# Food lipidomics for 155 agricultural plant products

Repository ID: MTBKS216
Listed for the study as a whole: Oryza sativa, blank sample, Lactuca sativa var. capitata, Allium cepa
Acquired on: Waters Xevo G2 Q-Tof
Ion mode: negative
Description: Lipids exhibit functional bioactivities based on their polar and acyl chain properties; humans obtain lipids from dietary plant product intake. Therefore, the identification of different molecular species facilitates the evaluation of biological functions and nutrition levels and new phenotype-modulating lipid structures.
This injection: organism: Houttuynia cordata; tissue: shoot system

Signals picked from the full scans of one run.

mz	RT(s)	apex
139.004	701	4.2e2
695.481	701	3.0e2
107.025	701	2.8e2
494.109	701	1.6e2
197.809	701	5.5e2
157.930	701	2.6e2
187.943	701	2.2e2
153.865	701	1.7e2
133.012	701	5.2e2
124.051	701	2.4e2
127.051	701	2.2e2
1074.914	701	1.7e2
199.804	702	3.5e2
158.973	702	7.3e2
319.231	702	2.2e2
191.016	702	2.9e2
134.034	702	2.3e2
146.967	703	8.3e2
204.935	703	3.1e2
182.840	703	2.5e2
123.057	703	6.6e2
113.001	703	1.6e2
322.713	703	5.1e2
1101.979	703	1.7e2
133.015	704	4.3e2
159.978	704	2.3e2
699.502	704	2.0e2
111.012	704	1.8e2
148.056	704	1.6e2
144.882	704	5.8e2
191.023	704	5.3e2
195.814	704	4.3e2
182.861	704	2.0e2
377.300	704	3.6e2
320.718	705	6.7e2
142.883	705	5.3e2
319.232	705	3.4e2
136.050	705	3.2e2
221.844	705	2.7e2
322.718	705	6.9e2
1073.904	705	2.3e2
199.801	705	2.2e2
219.844	705	4.7e2
265.147	705	1.8e2
670.447	705	1.6e2
169.877	706	2.3e2
430.631	706	2.7e2
144.880	706	5.2e2
106.043	706	2.8e2
101.935	706	2.3e2
671.468	707	6.2e2
115.001	707	1.7e2
187.943	707	2.4e2
127.051	707	1.8e2
159.974	707	2.4e2
162.843	707	2.3e2
197.806	707	4.1e2
182.834	707	1.8e2
195.814	708	6.0e2
139.012	708	2.9e2
162.892	708	2.5e2
134.037	708	4.4e2
138.019	709	4.2e2
300.207	709	3.8e2
199.807	709	3.7e2
119.946	709	1.6e2
201.958	709	2.8e2
187.941	709	2.5e2
146.965	709	5.1e2
191.021	709	3.5e2
693.455	709	2.0e2
221.842	710	6.3e2
107.025	710	2.5e2
109.044	710	5.4e2
377.302	710	2.7e2
115.003	710	3.0e2
148.048	710	2.8e2
106.041	710	1.8e2
324.719	711	4.1e2
133.015	711	7.5e2
245.950	711	1.8e2
157.933	711	1.5e2
322.716	712	5.0e2
138.017	712	2.8e2
112.987	712	2.6e2
119.946	712	1.6e2
669.450	712	4.5e2
137.008	712	1.6e2
197.807	712	4.5e2
187.944	712	3.3e2
182.840	712	2.5e2
261.888	712	2.0e2
106.044	712	1.5e2
224.902	712	1.5e2
219.846	713	5.6e2
195.810	713	5.6e2
142.881	713	4.8e2
146.968	713	4.6e2
127.050	713	3.4e2
670.459	713	1.7e2
121.038	713	6.7e2
299.202	713	6.3e2
231.932	713	2.4e2
160.892	713	1.5e2
243.898	713	3.4e2
110.041	713	1.7e2
318.724	714	3.9e2
695.478	714	3.4e2
672.474	714	3.4e2
162.837	714	3.4e2
123.058	714	2.9e2
148.053	714	2.5e2
197.810	714	4.4e2
195.816	715	2.6e2
138.023	715	2.2e2
324.714	715	3.8e2
169.873	715	1.6e2
201.961	715	1.5e2
286.759	715	1.6e2
109.040	715	8.8e2
221.840	716	4.5e2
671.466	716	3.6e2
106.043	716	2.9e2
243.955	716	2.1e2
187.938	716	6.6e2
119.945	716	2.8e2
134.039	717	2.3e2
405.337	717	1.9e2
160.048	717	1.9e2
142.881	717	5.0e2
157.052	717	4.6e2
559.471	717	2.1e2
148.054	717	1.6e2
430.626	717	2.6e2
101.933	717	1.5e2
197.810	718	3.8e2
219.847	718	3.0e2
160.972	718	2.4e2
432.623	718	2.8e2
202.934	718	1.8e2
1073.898	718	1.6e2
180.860	718	3.7e2
136.051	718	1.8e2
322.717	719	6.0e2
159.895	719	2.0e2
286.761	719	2.5e2
158.889	719	2.2e2
221.845	719	2.2e2
137.037	719	2.8e2
201.961	720	2.9e2
157.933	720	3.9e2
697.481	720	2.7e2
199.806	720	3.1e2
139.007	720	2.7e2
182.839	720	1.9e2
159.978	720	2.3e2
137.009	721	2.8e2
320.720	722	6.2e2
133.012	722	5.4e2
124.056	722	2.5e2
231.929	722	2.8e2
324.711	722	2.2e2
1074.932	722	1.6e2
221.844	723	3.4e2
695.466	723	5.8e2
219.844	723	2.5e2
322.713	723	6.3e2
318.722	723	2.6e2
148.052	723	3.8e2
300.203	723	2.2e2
144.882	724	6.6e2
124.048	724	1.9e2
182.860	724	2.3e2
160.050	724	1.6e2
119.029	725	2.0e2
195.810	725	3.9e2
182.834	725	2.6e2
344.187	725	2.4e2
320.715	726	7.2e2
322.717	726	7.0e2
187.940	726	3.5e2
139.008	726	3.3e2
146.970	726	4.1e2
669.451	726	3.5e2
299.203	727	7.8e2
197.807	727	6.5e2
1073.929	727	2.7e2
227.932	727	2.0e2
693.449	727	1.9e2
671.464	727	3.7e2
146.965	727	4.1e2
133.016	727	3.1e2
430.629	727	1.9e2
136.053	727	1.9e2
134.894	727	1.7e2
157.931	727	1.6e2
320.717	728	5.2e2
197.812	728	3.5e2
300.208	728	3.8e2
157.051	728	7.5e2
669.455	728	3.2e2
139.008	729	3.9e2
191.019	729	3.1e2
199.808	729	3.4e2
123.058	729	1.7e2
432.624	729	1.7e2
138.026	730	3.4e2
134.035	730	3.0e2
182.840	730	2.0e2
138.020	730	2.0e2
322.713	730	5.5e2
157.931	730	3.8e2
324.716	730	2.6e2
195.812	731	3.2e2
142.883	731	7.1e2
286.754	731	1.6e2
299.202	731	6.1e2
672.477	731	1.6e2
669.445	732	3.5e2
106.042	732	2.9e2
261.896	732	2.3e2
137.029	732	4.6e2
120.019	732	2.0e2
139.010	732	2.7e2
121.040	733	6.1e2
180.861	733	2.5e2
148.049	733	2.5e2
319.222	733	2.4e2
219.848	733	2.3e2
318.722	733	2.2e2
319.230	733	2.2e2
288.757	733	1.8e2
156.987	733	1.7e2
324.718	733	4.1e2
674.488	733	1.9e2
257.825	733	2.2e2
109.040	734	8.9e2
199.805	734	2.1e2
191.021	734	3.5e2
671.462	734	3.2e2
124.051	734	1.8e2
133.016	735	3.1e2
197.809	735	4.0e2
159.977	735	2.7e2
144.883	735	4.7e2
167.878	735	2.2e2
697.482	735	3.3e2
219.845	736	4.2e2
111.007	736	4.2e2
123.055	736	3.0e2
139.006	736	3.3e2
669.457	736	2.6e2
299.203	736	7.9e2
142.886	736	6.4e2
133.012	736	3.8e2
669.443	737	3.3e2
137.030	737	3.6e2
101.932	737	3.2e2
115.003	737	2.2e2
146.965	737	5.1e2
127.052	737	2.6e2
318.726	737	8.1e2
157.931	737	3.4e2
146.881	737	1.5e2
134.894	738	3.8e2
221.840	738	2.7e2
134.036	738	2.6e2
107.026	738	2.4e2
144.880	738	5.4e2
136.053	738	2.4e2
693.443	738	2.0e2
671.466	739	3.9e2
191.024	739	3.1e2
162.896	739	3.0e2
124.051	739	1.8e2
324.714	739	3.1e2
693.463	739	2.6e2
377.305	739	1.7e2
144.883	739	4.4e2
695.455	739	3.0e2
255.820	739	4.0e2
320.710	740	8.3e2
322.716	740	6.1e2
191.021	740	4.5e2
669.440	740	3.0e2
134.032	740	2.0e2
187.942	740	3.0e2
119.946	741	2.7e2
695.470	741	2.6e2
111.008	741	2.6e2
320.715	741	5.1e2
157.933	741	2.9e2
134.036	742	3.1e2
137.031	742	2.4e2
136.049	742	4.0e2
182.837	742	2.6e2
127.050	742	1.7e2
122.036	742	2.1e2
101.934	743	3.1e2
138.021	743	2.5e2
180.859	743	1.9e2
197.809	743	5.4e2
133.014	743	4.6e2
695.461	743	3.1e2
146.882	743	1.7e2
219.848	743	3.4e2
377.306	743	2.1e2
115.004	744	3.2e2
699.503	744	2.6e2
195.807	744	4.9e2
669.448	744	4.7e2
160.846	744	1.8e2
148.054	744	2.1e2
286.757	744	1.9e2
142.886	745	3.5e2
106.042	745	4.2e2
134.034	745	3.0e2
123.057	745	2.2e2
322.717	745	5.0e2
221.839	745	4.9e2
199.805	745	2.2e2
299.205	746	8.5e2
320.715	746	6.6e2
159.974	746	1.5e2
669.458	746	3.7e2
106.037	746	2.0e2
697.483	746	2.0e2
137.028	746	2.5e2
693.455	747	5.3e2
133.014	747	3.3e2
134.892	747	1.7e2
695.464	747	3.3e2
121.040	748	1.8e2
299.193	748	8.4e2
293.174	748	4.1e2
111.010	748	2.3e2
671.469	748	2.0e2
182.839	748	1.8e2
428.628	749	1.7e2
107.023	749	2.2e2
144.878	750	3.7e2
221.844	750	2.2e2
195.810	750	2.2e2
134.040	750	1.9e2
299.204	750	6.3e2
134.897	750	4.3e2
136.053	750	3.0e2
195.815	750	2.7e2
199.802	750	2.2e2
318.718	750	1.9e2
693.448	750	5.2e2
106.043	750	2.4e2
191.017	751	2.8e2
182.838	751	2.1e2
377.312	751	2.6e2
137.009	751	2.6e2
134.893	751	2.5e2
695.457	751	2.2e2
121.045	751	1.8e2
197.809	751	3.8e2
123.057	752	3.5e2
100.933	752	8.8e2
161.894	752	3.7e2
136.052	752	2.5e2
671.464	753	7.6e2
146.965	753	6.4e2
144.925	753	2.2e2
191.023	753	5.4e2
187.938	753	2.7e2
221.839	753	2.4e2
693.450	753	2.4e2
669.457	753	2.2e2
107.027	753	2.4e2
199.804	753	2.0e2
300.203	753	1.8e2
320.718	754	7.5e2
127.051	754	1.6e2
124.049	754	1.5e2
324.715	754	2.4e2
219.841	754	5.2e2
169.873	754	3.4e2
699.505	754	1.9e2
142.883	755	5.1e2
106.039	755	3.5e2
146.879	755	1.7e2
123.053	755	2.7e2
299.204	755	6.0e2
159.977	755	1.8e2
148.051	755	2.5e2
133.015	756	4.1e2
221.843	756	2.8e2
697.482	756	2.2e2
125.036	756	7.1e2
119.949	756	2.5e2
142.884	756	3.2e2
293.182	756	2.1e2
134.037	757	2.4e2
669.445	757	5.9e2
112.999	757	2.4e2
146.883	757	2.3e2
